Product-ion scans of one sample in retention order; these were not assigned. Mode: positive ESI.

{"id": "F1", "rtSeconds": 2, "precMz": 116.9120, "productMz": [59.077, 60.983, 77.042, 90.042, 102.014], "height": [72, 293, 89, 89, 999]}

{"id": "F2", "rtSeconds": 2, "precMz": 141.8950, "productMz": [60.987, 60.992, 82.933, 98.963, 100.954, 100.961, 102.014, 113.028, 117.059, 117.075, 120.021, 122.977, 127.050, 128.063], "height": [423, 229, 118, 52, 65, 217, 999, 66, 52, 95, 174, 118, 92, 39]}

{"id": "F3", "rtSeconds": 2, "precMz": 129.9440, "productMz": [113.965, 115.056], "height": [776, 999]}

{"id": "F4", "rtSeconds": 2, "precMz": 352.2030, "productMz": [149.139, 229.875, 239.893, 244.882, 248.944, 251.050, 252.824, 261.981, 264.888, 264.951, 265.171, 292.890, 310.925, 334.903], "height": [338, 999, 322, 207, 447, 306, 207, 333, 295, 218, 202, 278, 246, 404]}

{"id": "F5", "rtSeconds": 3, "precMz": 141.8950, "productMz": [60.982, 60.991, 65.037, 82.945, 98.962, 100.955, 102.014, 113.029, 115.054, 120.030], "height": [121, 45, 31, 86, 42, 86, 999, 70, 87, 117]}

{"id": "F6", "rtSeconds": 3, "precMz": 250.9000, "productMz": [145.018, 149.082, 160.960, 161.916, 161.964, 186.037, 189.915, 190.013, 193.910, 204.950, 233.039, 233.083, 234.003, 235.059], "height": [112, 79, 279, 172, 130, 114, 103, 112, 90, 999, 82, 73, 336, 94]}

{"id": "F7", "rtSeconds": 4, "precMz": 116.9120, "productMz": [60.989, 102.012, 102.066, 115.056], "height": [407, 999, 417, 416]}

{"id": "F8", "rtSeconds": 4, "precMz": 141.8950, "productMz": [60.988, 88.076, 102.014, 102.021, 121.972], "height": [170, 38, 999, 189, 146]}

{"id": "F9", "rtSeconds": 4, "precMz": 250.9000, "productMz": [81.069, 149.916, 155.026, 160.962, 172.932, 178.974, 192.965, 198.075, 204.941, 204.952, 210.059, 232.069, 234.007, 235.094], "height": [221, 162, 153, 494, 253, 302, 250, 162, 180, 999, 224, 244, 224, 182]}

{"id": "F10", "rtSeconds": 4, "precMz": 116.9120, "productMz": [60.985, 78.992, 90.037, 92.048, 102.013], "height": [194, 114, 274, 137, 999]}

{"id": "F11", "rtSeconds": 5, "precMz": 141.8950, "productMz": [60.987, 99.955, 100.958, 102.013, 104.024, 120.028, 124.962], "height": [92, 30, 119, 999, 40, 128, 31]}

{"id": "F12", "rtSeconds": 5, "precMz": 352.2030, "productMz": [67.060, 134.974, 198.864, 210.117, 226.060, 226.862, 234.933, 264.866, 282.162, 294.875, 301.891, 313.159, 319.156, 333.128], "height": [999, 376, 459, 901, 524, 377, 344, 344, 778, 745, 459, 564, 483, 516]}

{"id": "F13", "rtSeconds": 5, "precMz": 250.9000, "productMz": [117.059, 150.967, 160.960, 161.919, 178.971, 178.984, 179.923, 194.975, 204.952, 205.016, 205.954, 211.055, 222.961, 234.004], "height": [101, 129, 687, 116, 242, 112, 123, 129, 999, 110, 172, 110, 125, 185]}

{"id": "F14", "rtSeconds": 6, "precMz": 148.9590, "productMz": [78.996, 86.019, 88.983, 93.031, 93.039, 102.015, 121.028, 130.008], "height": [137, 181, 317, 49, 80, 63, 143, 999]}

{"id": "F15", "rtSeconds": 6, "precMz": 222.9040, "productMz": [93.077, 95.971, 97.967, 124.890, 142.903, 160.960, 165.926, 178.117, 183.933, 190.033, 204.949, 207.002, 207.031, 210.186], "height": [570, 206, 585, 352, 723, 622, 324, 237, 830, 298, 727, 473, 999, 359]}

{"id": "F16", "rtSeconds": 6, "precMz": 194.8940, "productMz": [78.996, 106.991, 111.981, 113.002, 113.960, 116.977, 120.958, 138.967, 148.967, 155.032, 155.982, 158.004, 172.033, 176.965], "height": [57, 188, 58, 53, 59, 999, 124, 92, 88, 61, 50, 341, 61, 50]}

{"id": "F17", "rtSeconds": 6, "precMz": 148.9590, "productMz": [60.988, 71.929, 78.997, 86.018, 88.981, 89.982, 93.035, 102.013, 105.034, 110.978, 121.028, 130.010, 130.043, 131.018], "height": [125, 72, 471, 204, 527, 71, 154, 215, 42, 43, 246, 999, 30, 79]}

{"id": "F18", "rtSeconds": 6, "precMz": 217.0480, "productMz": [128.943, 130.969, 130.998, 137.973, 142.908, 155.015, 155.029, 156.037, 173.133, 176.074, 178.926, 201.032, 201.048, 203.029], "height": [312, 551, 280, 519, 272, 343, 492, 328, 303, 280, 999, 284, 807, 376]}

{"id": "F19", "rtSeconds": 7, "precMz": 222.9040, "productMz": [97.963, 97.972, 141.964, 142.906, 160.959, 162.022, 165.063, 166.956, 182.964, 183.931, 204.950, 206.006, 207.034, 207.070], "height": [758, 573, 254, 426, 269, 250, 514, 379, 280, 894, 999, 286, 628, 280]}

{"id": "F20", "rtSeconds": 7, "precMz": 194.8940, "productMz": [72.990, 78.997, 106.993, 113.971, 115.939, 116.969, 116.978, 120.954, 132.957, 154.005, 155.979, 158.004, 177.002, 179.991], "height": [307, 240, 974, 130, 147, 600, 999, 164, 184, 174, 150, 355, 205, 135]}

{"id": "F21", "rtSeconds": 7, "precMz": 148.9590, "productMz": [60.985, 78.997, 86.019, 88.982, 93.033, 95.105, 102.012, 121.029, 130.008, 130.097], "height": [42, 358, 202, 361, 112, 31, 110, 202, 999, 31]}

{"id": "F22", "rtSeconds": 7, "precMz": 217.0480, "productMz": [78.995, 141.009, 142.904, 157.048, 171.093, 176.998, 181.037, 183.024, 183.935, 199.045, 199.088, 201.029, 201.047, 201.070], "height": [167, 357, 534, 163, 208, 285, 172, 433, 999, 423, 167, 201, 319, 217]}

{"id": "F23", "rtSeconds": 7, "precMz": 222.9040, "productMz": [60.076, 137.962, 141.959, 142.905, 143.032, 160.958, 161.917, 162.015, 165.057, 166.052, 183.934, 204.952, 206.007, 207.032], "height": [274, 402, 299, 999, 327, 289, 382, 410, 433, 691, 700, 331, 521, 732]}

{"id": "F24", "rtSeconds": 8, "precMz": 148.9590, "productMz": [65.037, 78.999, 86.020, 88.983, 93.039, 93.119, 102.015, 105.033, 111.049, 121.030, 121.109, 122.037, 130.008, 131.011], "height": [48, 341, 419, 456, 89, 82, 158, 80, 145, 233, 80, 61, 999, 95]}

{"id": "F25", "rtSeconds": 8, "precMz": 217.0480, "productMz": [115.961, 130.012, 133.928, 141.005, 142.909, 155.074, 165.055, 181.067, 183.936, 191.175, 199.023, 201.050, 201.074, 202.069], "height": [238, 393, 200, 444, 704, 322, 283, 225, 999, 225, 495, 477, 933, 277]}

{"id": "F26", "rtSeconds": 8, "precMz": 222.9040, "productMz": [93.068, 97.968, 141.960, 142.906, 155.981, 159.946, 160.963, 182.963, 182.977, 183.932, 204.948, 206.008, 206.097, 207.031], "height": [248, 999, 581, 656, 365, 343, 379, 339, 283, 463, 912, 561, 259, 449]}

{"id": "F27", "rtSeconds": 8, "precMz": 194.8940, "productMz": [72.988, 78.998, 93.967, 94.961, 106.985, 106.995, 108.975, 114.944, 116.976, 140.056, 156.961, 157.999, 178.073, 182.064], "height": [112, 85, 76, 74, 140, 290, 83, 64, 999, 99, 64, 221, 71, 97]}

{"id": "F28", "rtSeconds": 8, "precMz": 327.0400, "productMz": [172.862, 202.879, 225.899, 226.874, 228.099, 229.096, 239.077, 246.860, 248.885, 263.909, 271.149, 287.995, 292.931, 311.136], "height": [330, 569, 482, 210, 478, 202, 165, 999, 231, 260, 367, 292, 234, 202]}

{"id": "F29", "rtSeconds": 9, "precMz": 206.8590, "productMz": [121.106, 138.958, 145.017, 146.970, 147.006, 148.986, 156.862, 164.977, 165.011, 166.961, 169.004, 189.031, 190.985, 201.116], "height": [439, 397, 231, 379, 351, 201, 731, 621, 378, 999, 240, 240, 266, 421]}

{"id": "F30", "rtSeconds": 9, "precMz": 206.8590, "productMz": [114.954, 118.978, 134.999, 138.963, 156.975, 160.024, 165.066, 166.959, 169.042, 184.967, 188.046, 189.036, 190.993, 192.977], "height": [209, 318, 238, 920, 184, 214, 228, 999, 203, 268, 179, 263, 690, 442]}

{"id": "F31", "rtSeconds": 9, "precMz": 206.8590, "productMz": [116.963, 116.977, 117.072, 138.964, 147.075, 148.020, 148.964, 166.961, 168.953, 184.972, 189.037, 190.989, 190.997, 192.974], "height": [147, 343, 162, 603, 155, 128, 162, 999, 190, 143, 241, 165, 285, 547]}

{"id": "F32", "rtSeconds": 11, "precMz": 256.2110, "productMz": [69.904, 112.879, 115.103, 133.004, 140.951, 167.144, 168.948, 169.890, 188.902, 197.045, 210.085, 215.963, 241.243, 245.259], "height": [670, 670, 437, 999, 757, 475, 417, 902, 708, 854, 504, 534, 553, 893]}

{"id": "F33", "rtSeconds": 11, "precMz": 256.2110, "productMz": [130.929, 133.002, 154.925, 160.915, 161.137, 168.947, 188.907, 190.879, 195.073, 202.967, 211.057, 216.908, 239.054, 254.089], "height": [306, 999, 449, 334, 374, 658, 245, 653, 286, 381, 504, 238, 277, 231]}

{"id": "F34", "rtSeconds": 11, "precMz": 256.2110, "productMz": [133.000, 133.007, 138.973, 161.915, 168.950, 173.970, 176.925, 188.911, 197.047, 197.977, 199.014, 214.894, 217.954, 232.181], "height": [843, 279, 352, 270, 999, 747, 270, 591, 364, 327, 302, 358, 327, 270]}

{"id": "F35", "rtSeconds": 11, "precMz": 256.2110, "productMz": [128.979, 133.004, 143.959, 152.923, 153.033, 156.033, 168.948, 172.990, 173.968, 174.944, 188.918, 217.957, 240.076, 241.293], "height": [334, 999, 207, 476, 745, 182, 254, 156, 164, 156, 245, 156, 465, 193]}

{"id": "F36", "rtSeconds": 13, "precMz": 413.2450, "productMz": [55.013, 61.009, 224.173, 237.227, 293.198, 302.035, 321.207, 334.836, 353.225, 355.243, 367.245, 371.223, 373.266, 396.271], "height": [257, 340, 249, 340, 244, 349, 301, 556, 710, 999, 345, 455, 420, 380]}

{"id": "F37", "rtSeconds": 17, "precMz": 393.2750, "productMz": [144.916, 173.112, 178.203, 204.958, 205.798, 211.149, 242.135, 278.873, 306.104, 308.889, 309.111, 338.931, 339.940, 374.074], "height": [269, 216, 244, 262, 220, 241, 315, 553, 248, 266, 439, 999, 252, 213]}

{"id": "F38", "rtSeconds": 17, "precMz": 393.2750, "productMz": [200.857, 248.950, 264.990, 266.886, 275.908, 276.876, 311.164, 338.930, 338.947, 349.863, 351.188, 353.186, 354.217, 386.170], "height": [317, 755, 329, 286, 304, 560, 999, 676, 342, 670, 335, 426, 367, 359]}

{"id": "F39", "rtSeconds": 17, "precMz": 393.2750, "productMz": [237.002, 249.043, 259.936, 275.339, 276.880, 281.176, 299.051, 303.195, 311.172, 328.202, 333.883, 338.930, 339.927, 349.059], "height": [507, 521, 324, 317, 668, 317, 711, 478, 514, 788, 317, 999, 373, 363]}

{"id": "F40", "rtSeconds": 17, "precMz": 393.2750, "productMz": [120.088, 193.006, 212.022, 237.034, 253.091, 264.997, 275.967, 276.876, 292.916, 303.190, 309.139, 311.165, 311.179, 338.928], "height": [227, 307, 234, 189, 257, 222, 234, 196, 359, 404, 238, 292, 296, 999]}

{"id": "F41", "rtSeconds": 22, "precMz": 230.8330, "productMz": [118.065, 128.945, 145.018, 155.146, 161.908, 172.936, 179.102, 188.834, 189.041, 190.943, 195.179, 197.089, 198.937, 226.921], "height": [205, 431, 999, 254, 372, 897, 212, 240, 399, 890, 233, 337, 308, 504]}

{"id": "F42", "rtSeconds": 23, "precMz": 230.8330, "productMz": [84.962, 100.995, 116.945, 128.944, 144.941, 145.020, 169.000, 170.934, 170.998, 172.933, 185.034, 189.048, 190.946, 198.945], "height": [71, 142, 195, 275, 96, 265, 138, 98, 52, 919, 94, 260, 999, 128]}

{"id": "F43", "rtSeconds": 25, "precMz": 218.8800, "productMz": [73.890, 113.109, 131.001, 131.920, 136.929, 142.013, 148.179, 151.984, 177.026, 179.063, 183.167, 183.938, 202.043, 204.952], "height": [399, 373, 522, 999, 559, 264, 393, 274, 252, 580, 399, 305, 246, 533]}

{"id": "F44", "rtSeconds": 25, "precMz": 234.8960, "productMz": [56.967, 100.992, 136.936, 145.021, 149.909, 154.125, 189.044, 190.047, 193.928, 194.955, 194.965, 195.932, 196.953, 210.956], "height": [136, 249, 282, 999, 139, 186, 909, 107, 115, 496, 163, 342, 150, 150]}

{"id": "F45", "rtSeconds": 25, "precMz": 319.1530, "productMz": [84.962, 161.920, 185.887, 186.919, 189.913, 196.892, 231.074, 231.866, 233.902, 254.931, 256.911, 260.945, 301.080, 302.084], "height": [282, 434, 233, 223, 201, 885, 298, 244, 752, 223, 515, 173, 999, 195]}

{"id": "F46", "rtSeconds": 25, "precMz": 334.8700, "productMz": [100.932, 140.070, 169.023, 173.051, 209.037, 222.985, 225.103, 268.906, 288.948, 293.223, 315.046, 318.880, 320.227, 333.161], "height": [288, 273, 273, 309, 999, 509, 708, 491, 654, 345, 363, 654, 309, 345]}

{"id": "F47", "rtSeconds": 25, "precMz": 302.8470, "productMz": [90.978, 126.870, 185.011, 201.880, 213.253, 223.094, 227.880, 232.871, 245.088, 259.002, 265.177, 287.232, 301.168], "height": [459, 432, 729, 378, 644, 567, 513, 621, 396, 999, 729, 890, 810]}

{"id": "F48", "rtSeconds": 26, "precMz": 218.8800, "productMz": [95.975, 111.969, 116.945, 119.010, 119.049, 124.902, 160.957, 163.040, 178.127, 192.062, 201.048, 202.132], "height": [954, 311, 324, 333, 999, 466, 289, 643, 311, 286, 422, 598]}

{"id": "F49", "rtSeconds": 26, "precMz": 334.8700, "productMz": [187.125, 251.130, 293.069, 293.139, 293.167, 294.203, 296.135, 301.063, 319.181], "height": [999, 171, 263, 460, 237, 263, 867, 184, 224]}

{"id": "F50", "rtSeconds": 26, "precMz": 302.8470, "productMz": [90.976, 90.982, 197.088, 237.125, 259.129, 265.119, 285.103], "height": [246, 999, 222, 281, 266, 192, 192]}

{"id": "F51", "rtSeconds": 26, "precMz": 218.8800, "productMz": [119.045, 126.978, 174.075, 177.012, 177.050, 177.096, 177.106, 178.122, 182.008, 207.035], "height": [657, 368, 946, 631, 841, 471, 344, 999, 368, 342]}

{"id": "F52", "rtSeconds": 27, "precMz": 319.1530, "productMz": [90.979, 176.104, 181.123, 186.909, 189.910, 217.870, 245.876, 277.214, 279.197, 280.166, 301.078, 301.142, 302.085, 302.114], "height": [294, 152, 133, 138, 133, 361, 252, 190, 128, 148, 999, 133, 513, 237]}

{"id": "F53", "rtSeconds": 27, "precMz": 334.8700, "productMz": [135.122, 161.019, 203.075, 205.054, 230.877, 250.877, 250.922, 257.874, 268.894, 275.880, 289.164, 293.144, 298.967, 300.882], "height": [332, 441, 394, 407, 370, 999, 388, 962, 333, 444, 370, 500, 407, 296]}

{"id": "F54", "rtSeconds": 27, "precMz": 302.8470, "productMz": [105.028, 131.091, 172.863, 173.870, 195.928, 217.876, 218.861, 241.075, 259.125, 262.068, 263.206, 284.982, 286.104, 287.245], "height": [321, 330, 999, 485, 233, 427, 233, 388, 282, 301, 262, 602, 369, 291]}

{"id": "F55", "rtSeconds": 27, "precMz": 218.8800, "productMz": [72.988, 137.130, 140.895, 160.963, 160.985, 180.997, 183.932, 186.127, 201.030, 201.047, 204.951, 205.085, 207.031, 209.018], "height": [338, 338, 399, 384, 369, 353, 492, 999, 445, 783, 738, 369, 430, 338]}

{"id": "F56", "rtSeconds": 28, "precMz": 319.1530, "productMz": [161.922, 210.928, 212.937, 220.881, 232.879, 233.897, 233.906, 243.078, 254.923, 262.863, 276.098, 276.905, 301.087, 302.016], "height": [45, 85, 46, 67, 58, 184, 79, 50, 999, 62, 59, 286, 149, 57]}

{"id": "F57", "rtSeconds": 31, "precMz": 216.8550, "productMz": [92.907, 120.082, 131.929, 133.926, 141.009, 142.903, 146.019, 162.962, 174.968, 176.972, 183.932, 190.089, 202.959, 203.149], "height": [270, 499, 307, 702, 566, 589, 644, 608, 310, 313, 999, 433, 668, 487]}

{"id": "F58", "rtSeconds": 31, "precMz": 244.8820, "productMz": [119.089, 166.890, 166.900, 168.888, 175.075, 184.902, 185.033, 188.907, 202.912, 208.970, 210.990, 212.892, 212.910, 225.926], "height": [71, 201, 109, 62, 114, 999, 88, 104, 146, 85, 65, 285, 122, 113]}

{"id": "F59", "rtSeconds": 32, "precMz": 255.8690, "productMz": [104.110, 131.083, 133.065, 142.905, 151.967, 159.116, 168.948, 171.932, 177.025, 188.923, 204.903, 214.002, 215.274, 218.244], "height": [733, 329, 446, 372, 670, 351, 521, 349, 404, 383, 319, 351, 340, 999]}

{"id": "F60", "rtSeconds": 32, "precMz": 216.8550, "productMz": [114.998, 116.954, 123.959, 128.001, 128.964, 131.001, 141.010, 147.007, 152.062, 159.080, 177.006, 201.022, 201.042, 201.143], "height": [485, 533, 533, 557, 485, 426, 732, 817, 450, 438, 756, 467, 999, 675]}

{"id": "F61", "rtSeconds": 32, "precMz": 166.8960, "productMz": [78.998, 83.009, 84.962, 88.982, 96.960, 124.956, 128.946, 128.956, 129.015, 130.007, 131.006, 139.064, 149.018, 149.030], "height": [228, 99, 363, 308, 714, 144, 151, 999, 168, 204, 683, 104, 350, 130]}

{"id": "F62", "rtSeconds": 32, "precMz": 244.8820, "productMz": [87.010, 115.003, 116.968, 131.001, 132.007, 149.015, 174.010, 184.903, 188.901, 188.911, 192.978, 202.972, 225.928, 229.017], "height": [302, 143, 170, 999, 143, 950, 628, 152, 398, 289, 167, 260, 266, 746]}

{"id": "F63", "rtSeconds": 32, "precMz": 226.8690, "productMz": [110.965, 135.979, 139.953, 140.952, 142.985, 143.000, 150.984, 156.956, 165.055, 166.961, 168.950, 180.987, 180.998, 211.004], "height": [457, 471, 485, 999, 728, 485, 713, 942, 528, 956, 826, 663, 921, 457]}

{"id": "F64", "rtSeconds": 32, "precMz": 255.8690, "productMz": [124.038, 124.925, 132.997, 142.935, 152.973, 155.950, 158.962, 169.909, 189.897, 212.051, 212.086, 213.973, 217.013, 240.087], "height": [796, 711, 898, 678, 932, 440, 911, 711, 557, 474, 610, 728, 474, 999]}

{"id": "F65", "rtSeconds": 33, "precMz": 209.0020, "productMz": [87.001, 98.998, 105.014, 113.019, 114.998, 117.013, 131.029, 133.007, 135.024, 143.028, 161.039, 173.040, 174.042, 191.048], "height": [84, 98, 273, 107, 190, 999, 106, 97, 580, 355, 404, 773, 78, 114]}

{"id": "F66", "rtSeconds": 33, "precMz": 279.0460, "productMz": [201.046, 202.051, 266.989], "height": [999, 128, 71]}

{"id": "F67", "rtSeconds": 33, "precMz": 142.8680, "productMz": [60.988, 75.008, 100.955, 102.014, 102.074, 103.000, 106.914, 107.921, 108.930, 120.021, 124.922], "height": [222, 80, 52, 577, 103, 50, 33, 36, 293, 86, 999]}

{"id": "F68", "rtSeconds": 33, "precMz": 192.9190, "productMz": [113.965, 114.952, 124.041, 128.965, 131.004, 132.102, 136.982, 145.980, 146.975, 148.982, 150.975, 153.009, 153.069, 178.057], "height": [167, 251, 264, 285, 138, 314, 151, 339, 999, 690, 335, 230, 117, 364]}

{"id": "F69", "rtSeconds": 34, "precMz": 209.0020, "productMz": [86.996, 96.043, 126.947, 130.993, 132.002, 132.993, 152.989, 166.088, 166.950, 167.978, 168.032, 171.025, 173.037, 192.115], "height": [440, 969, 409, 380, 280, 370, 310, 330, 420, 999, 500, 779, 350, 310]}

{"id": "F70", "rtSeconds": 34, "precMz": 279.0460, "productMz": [136.062, 159.012, 166.072, 177.030, 193.932, 201.045, 202.049, 232.981, 233.073, 237.088], "height": [72, 81, 50, 90, 69, 999, 96, 47, 41, 66]}

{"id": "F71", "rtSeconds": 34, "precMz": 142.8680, "productMz": [60.986, 67.055, 90.912, 101.958, 102.014, 103.953, 106.910, 108.927, 109.109, 120.027, 124.919, 124.932, 125.054], "height": [206, 100, 182, 100, 739, 112, 94, 858, 188, 223, 899, 447, 999]}

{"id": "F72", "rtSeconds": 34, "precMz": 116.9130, "productMz": [90.039, 92.030, 102.018], "height": [500, 999, 346]}

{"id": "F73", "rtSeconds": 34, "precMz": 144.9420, "productMz": [78.994, 86.016, 88.981, 89.012, 102.018, 115.000, 127.008, 127.052, 130.008, 130.087], "height": [124, 69, 55, 142, 159, 149, 80, 62, 999, 114]}

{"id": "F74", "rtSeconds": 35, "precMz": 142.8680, "productMz": [60.988, 78.999, 86.032, 100.957, 101.040, 102.014, 102.094, 106.908, 108.926, 120.021, 124.910, 124.926, 127.052], "height": [154, 58, 107, 62, 76, 999, 63, 88, 219, 188, 146, 397, 116]}

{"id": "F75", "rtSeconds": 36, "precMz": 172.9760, "productMz": [72.987, 78.996, 106.994, 112.979, 114.999, 116.976, 117.086, 130.991, 131.010, 131.021, 131.961, 135.045, 142.992, 158.004], "height": [313, 124, 191, 561, 240, 999, 166, 672, 188, 222, 249, 153, 123, 227]}

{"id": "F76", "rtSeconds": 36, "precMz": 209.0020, "productMz": [138.965, 150.963, 155.997, 164.909, 166.959, 168.000, 168.986, 169.041, 171.000, 173.042, 192.971, 194.010, 194.955, 194.985], "height": [999, 195, 212, 301, 674, 200, 200, 250, 307, 479, 228, 250, 262, 206]}

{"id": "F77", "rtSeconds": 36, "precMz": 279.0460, "productMz": [201.046, 202.051, 204.953, 208.982, 237.073], "height": [999, 90, 92, 64, 59]}

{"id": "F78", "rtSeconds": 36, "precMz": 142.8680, "productMz": [60.987, 90.918, 100.024, 100.957, 102.015, 102.092, 102.101, 108.995, 117.072, 120.029, 124.924, 126.928, 127.090, 128.106], "height": [484, 40, 77, 272, 999, 150, 62, 157, 52, 175, 269, 137, 94, 60]}

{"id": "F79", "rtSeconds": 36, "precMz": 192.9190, "productMz": [107.050, 108.975, 113.965, 126.983, 131.952, 133.024, 133.099, 135.045, 146.973, 153.019, 154.941, 163.039, 166.996, 180.150], "height": [477, 146, 252, 126, 126, 119, 132, 999, 232, 103, 106, 103, 106, 119]}

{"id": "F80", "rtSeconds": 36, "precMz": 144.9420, "productMz": [62.993, 78.999, 79.997, 86.018, 88.976, 88.984, 89.071, 93.012, 103.957, 106.003, 116.027, 130.010, 130.082, 132.063], "height": [76, 150, 33, 82, 53, 264, 136, 58, 97, 41, 91, 999, 45, 39]}

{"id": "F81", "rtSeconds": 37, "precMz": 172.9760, "productMz": [55.058, 78.994, 97.966, 104.996, 106.992, 112.980, 116.977, 130.996, 133.002, 135.036, 135.049, 144.087, 149.002, 158.005], "height": [167, 152, 127, 275, 999, 229, 745, 300, 120, 114, 146, 109, 124, 881]}

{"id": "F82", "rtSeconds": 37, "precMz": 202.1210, "productMz": [62.061, 84.084, 97.970, 102.092, 116.975, 123.117, 130.046, 140.929, 146.116, 168.920, 170.936, 173.033, 184.170, 187.023], "height": [87, 67, 32, 999, 31, 61, 37, 69, 132, 74, 87, 45, 43, 44]}

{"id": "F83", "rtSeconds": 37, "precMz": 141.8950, "productMz": [60.987, 100.956, 102.013, 103.015, 103.956, 108.924, 120.021, 124.921, 125.010, 127.048], "height": [181, 54, 999, 56, 134, 58, 217, 240, 110, 37]}

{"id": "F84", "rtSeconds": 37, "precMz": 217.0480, "productMz": [127.049, 134.960, 154.941, 159.032, 159.997, 172.071, 174.973, 183.002, 184.954, 186.970, 193.066, 201.024, 201.047, 202.962], "height": [267, 733, 294, 149, 179, 173, 229, 479, 999, 272, 232, 178, 325, 149]}

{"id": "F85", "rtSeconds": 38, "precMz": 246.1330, "productMz": [122.112, 144.917, 159.022, 160.912, 186.908, 187.088, 188.907, 191.064, 204.923, 205.203, 206.919, 207.927, 227.044, 228.125], "height": [71, 82, 49, 63, 57, 51, 999, 48, 50, 50, 167, 67, 57, 108]}

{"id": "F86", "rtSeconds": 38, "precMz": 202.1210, "productMz": [62.061, 102.091, 123.118, 133.001, 138.910, 140.929, 146.967, 158.990, 164.981, 168.921, 170.938, 183.028, 185.010, 188.941], "height": [71, 999, 68, 63, 84, 110, 62, 56, 159, 109, 105, 62, 60, 58]}

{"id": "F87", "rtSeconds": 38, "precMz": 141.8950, "productMz": [60.987, 101.957, 102.013, 102.998, 103.958, 120.026, 124.919, 128.061], "height": [211, 37, 999, 38, 66, 34, 112, 44]}

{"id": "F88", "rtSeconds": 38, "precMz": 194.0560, "productMz": [80.943, 107.049, 108.973, 111.975, 111.986, 112.035, 113.961, 129.014, 133.000, 135.011, 135.042, 155.024, 162.050, 163.044], "height": [150, 229, 437, 144, 301, 154, 319, 189, 165, 343, 999, 244, 181, 288]}

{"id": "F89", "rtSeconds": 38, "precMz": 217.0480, "productMz": [103.994, 134.955, 135.000, 154.944, 156.083, 170.939, 174.126, 182.926, 183.001, 183.018, 184.954, 186.965, 200.018, 201.050], "height": [326, 565, 264, 928, 207, 461, 389, 358, 382, 228, 999, 435, 269, 619]}

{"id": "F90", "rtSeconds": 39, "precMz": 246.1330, "productMz": [93.012, 144.918, 146.097, 160.913, 161.091, 163.005, 166.961, 173.990, 184.901, 188.906, 206.916, 208.912, 209.024, 212.897], "height": [92, 300, 67, 62, 67, 62, 62, 75, 58, 999, 566, 105, 91, 92]}

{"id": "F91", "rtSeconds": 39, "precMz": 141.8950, "productMz": [60.985, 60.993, 61.018, 90.914, 100.950, 100.958, 102.013, 102.096, 103.025, 108.925, 120.024, 124.924], "height": [194, 80, 33, 53, 47, 99, 999, 47, 40, 69, 98, 263]}

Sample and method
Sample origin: Lecanicillium psalliotae
Acquired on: Xevo TQ MS
Strain: H35
Medium: white rice
Data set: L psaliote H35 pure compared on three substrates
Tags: Hyperparasite fungi
Accession: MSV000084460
